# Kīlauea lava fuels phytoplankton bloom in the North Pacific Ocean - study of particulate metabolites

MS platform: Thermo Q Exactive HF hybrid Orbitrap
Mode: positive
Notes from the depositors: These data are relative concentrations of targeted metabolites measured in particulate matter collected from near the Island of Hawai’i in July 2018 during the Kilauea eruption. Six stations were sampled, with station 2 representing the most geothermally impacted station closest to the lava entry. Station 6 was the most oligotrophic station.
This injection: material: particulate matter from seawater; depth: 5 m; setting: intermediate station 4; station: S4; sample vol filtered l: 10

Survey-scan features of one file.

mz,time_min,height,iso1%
111.5379,5.20,4.2e4,-
315.0954,5.20,4.0e4,-
102.0426,5.20,3.6e4,-
187.1263,5.20,3.5e4,-
176.5537,5.20,1.5e5,-
215.0867,5.20,1.0e5,-
274.0896,5.20,1.0e5,-
190.0582,5.20,6.2e4,-
390.2486,5.20,5.4e4,-
172.9962,5.20,3.8e4,-
159.0111,5.20,3.7e4,-
209.0768,5.21,9.7e4,-
372.0633,5.21,4.7e4,-
329.0397,5.21,3.9e4,-
214.1152,5.21,3.9e4,-
111.0206,5.21,5.7e5,-
120.0238,5.21,3.0e5,-
327.0102,5.21,8.1e4,-
318.1912,5.21,8.0e4,-
362.2173,5.21,5.0e4,-
214.0635,5.21,3.6e4,-
119.0857,5.21,3.5e4,-
156.9906,5.22,2.6e5,-
216.0949,5.22,1.3e5,-
354.0332,5.22,5.3e4,-
111.5379,5.22,5.0e4,-
652.4116,5.22,4.3e4,-
214.8998,5.22,3.5e4,-
123.0458,5.22,8.9e4,-
366.1758,5.22,4.6e4,-
394.2073,5.22,3.9e4,-
317.0910,5.23,5.3e4,-
594.3521,5.23,4.3e4,-
181.0716,5.23,4.2e4,-
334.1860,5.23,8.2e4,-
157.0860,5.23,3.5e4,-
148.1120,5.25,6.4e4,-
222.6269,5.25,6.3e4,-
189.0651,5.25,4.0e4,-
161.0961,5.25,3.5e4,-
144.0429,5.25,9.4e4,-
378.2123,5.25,6.6e4,-
111.5221,5.25,5.5e4,-
392.2643,5.25,4.7e4,-
350.1810,5.25,4.6e4,-
123.0458,5.26,9.9e4,-
213.2836,5.27,3.5e4,-
111.0206,5.28,5.4e5,-
111.5221,5.28,5.3e4,-
180.5437,5.28,4.7e4,-
666.3908,5.28,4.3e4,-
418.1763,5.29,6.6e4,-
135.9922,5.30,4.3e4,-
112.0374,5.30,3.9e4,-
111.5380,5.30,4.9e4,-
94.5460,5.31,1.3e5,-
156.1383,5.31,5.5e4,-
184.1332,5.31,1.7e5,-
202.1438,5.31,1.2e5,-
416.1755,5.32,7.9e4,-
247.2016,5.32,4.3e4,-
193.1223,5.32,4.2e4,-
216.0962,5.32,1.1e5,-
172.9963,5.32,4.3e4,-
99.0140,5.32,3.9e4,-
575.1673,5.32,3.8e4,-
121.1014,5.32,3.5e4,-
222.6270,5.33,6.0e4,-
211.0964,5.34,9.3e4,-
157.1223,5.34,4.3e4,-
149.0597,5.34,2.5e5,11
233.0784,5.34,1.4e5,-
150.0851,5.34,1.3e5,-
105.0339,5.34,5.0e4,-
119.0856,5.35,3.5e4,-
156.9906,5.36,2.4e5,-
111.0920,5.36,9.1e4,-
183.9883,5.36,5.0e4,-
344.2068,5.36,4.9e4,-
111.0205,5.36,5.7e5,-
281.1383,5.36,4.3e4,-
111.5218,5.36,3.8e4,-
170.9805,5.36,3.5e4,-
95.0496,5.37,8.1e5,-
120.0238,5.37,2.4e5,-
343.2115,5.37,4.6e4,-
99.0140,5.37,4.3e4,-
292.2306,5.37,3.5e4,-
94.5465,5.38,1.2e5,-
472.2543,5.38,4.2e4,-
111.5219,5.39,5.0e4,-
222.6285,5.40,5.1e4,-
171.1012,5.40,3.5e4,-
174.9946,5.40,1.4e5,-
317.1497,5.40,1.0e5,25
463.2295,5.40,7.0e4,47
111.0205,5.41,5.6e5,-
151.0914,5.42,1.5e5,-
228.0142,5.42,4.3e4,-
373.2334,5.43,5.1e4,-
147.0663,5.44,4.6e4,-
156.9906,5.44,2.5e5,-
94.5461,5.45,1.1e5,-
364.2252,5.45,4.4e4,-
212.1645,5.45,4.3e4,-
183.1016,5.45,8.5e4,-
344.2068,5.46,4.6e5,19
165.0910,5.46,9.3e4,-
321.1308,5.46,9.0e4,-
281.1384,5.46,5.5e4,-
111.5221,5.46,5.4e4,-
147.0804,5.46,4.9e4,-
281.1746,5.46,3.5e4,-
316.1755,5.47,5.9e5,16
119.0858,5.47,5.7e4,-
193.1223,5.47,3.8e4,-
137.0961,5.47,3.8e4,-
299.1617,5.48,6.2e4,-
141.9834,5.48,5.7e4,-
329.2161,5.48,3.9e4,-
394.1861,5.48,6.8e4,-
188.1645,5.48,5.4e4,-
123.0458,5.53,1.2e5,-
94.5470,5.53,7.8e4,-
111.5219,5.53,6.1e4,-
149.0233,5.53,2.5e5,-
94.5464,5.53,1.1e5,-
104.0710,5.55,7.0e4,-
585.3999,5.55,3.5e4,-
188.5633,5.56,2.2e5,-
378.1912,5.56,4.5e4,-
213.1486,5.57,3.5e4,-
148.1058,5.58,7.0e4,-
119.0855,5.58,3.7e4,-
193.1274,5.58,7.9e4,-
94.5463,5.59,1.1e5,-
111.0205,5.59,5.5e5,-
156.9906,5.59,2.5e5,-
327.2005,5.59,6.0e4,-
386.2385,5.59,4.7e4,-
95.0496,5.60,5.2e5,-
188.5634,5.61,1.9e5,-
215.1278,5.61,6.9e4,-
340.1644,5.61,3.7e4,-
339.1580,5.62,8.8e4,-
296.1411,5.63,5.6e4,-
188.5634,5.63,2.0e5,-
169.0088,5.63,6.2e4,-
190.9826,5.63,3.6e4,-
182.1540,5.64,7.3e4,-
222.6286,5.64,4.6e4,-
117.0281,5.66,3.4e4,-
156.9906,5.66,2.4e5,-
249.0951,5.66,1.6e5,-
94.5460,5.67,1.3e5,-
243.0877,5.67,6.8e4,-
188.5634,5.68,1.8e5,-
123.0458,5.68,1.2e5,-
456.2593,5.68,3.5e4,-
428.2279,5.69,3.4e4,-
453.3435,5.69,4.3e4,-
156.9906,5.70,2.5e5,-
371.2251,5.70,7.9e4,-
99.0140,5.70,3.5e4,-
95.0496,5.71,5.8e5,-
123.0458,5.71,1.2e5,-
297.1809,5.72,6.2e4,-
172.9962,5.72,4.0e4,-
119.0856,5.72,3.5e4,-
111.0205,5.72,5.6e5,-
141.9834,5.73,4.8e4,-
120.0238,5.74,1.9e5,-
222.6276,5.74,5.3e4,-
149.0233,5.74,2.5e5,-
99.0140,5.74,3.7e4,-
181.0900,5.74,3.7e4,-
95.0496,5.77,5.7e5,-
111.0205,5.77,5.6e5,-
292.7226,5.77,3.5e4,-
156.9906,5.77,2.5e5,-
229.1435,5.77,5.4e4,-
141.9834,5.79,5.6e4,-
119.0856,5.79,3.5e4,-
156.9906,5.80,2.4e5,-
222.6286,5.81,4.2e4,-
220.1331,5.81,4.0e4,-
156.9906,5.82,2.3e5,-
222.1125,5.82,1.5e5,-
99.0141,5.82,4.2e4,-
222.6269,5.83,5.7e4,-
95.0496,5.83,5.2e5,-
169.0087,5.83,5.8e4,-
156.9906,5.85,2.3e5,-
218.2114,5.85,7.1e4,-
297.1331,5.85,3.8e4,-
111.0205,5.85,5.4e5,-
350.2535,5.85,6.6e4,-
327.1777,5.85,5.6e4,-
172.9961,5.85,3.6e4,-
188.5633,5.86,2.4e5,-
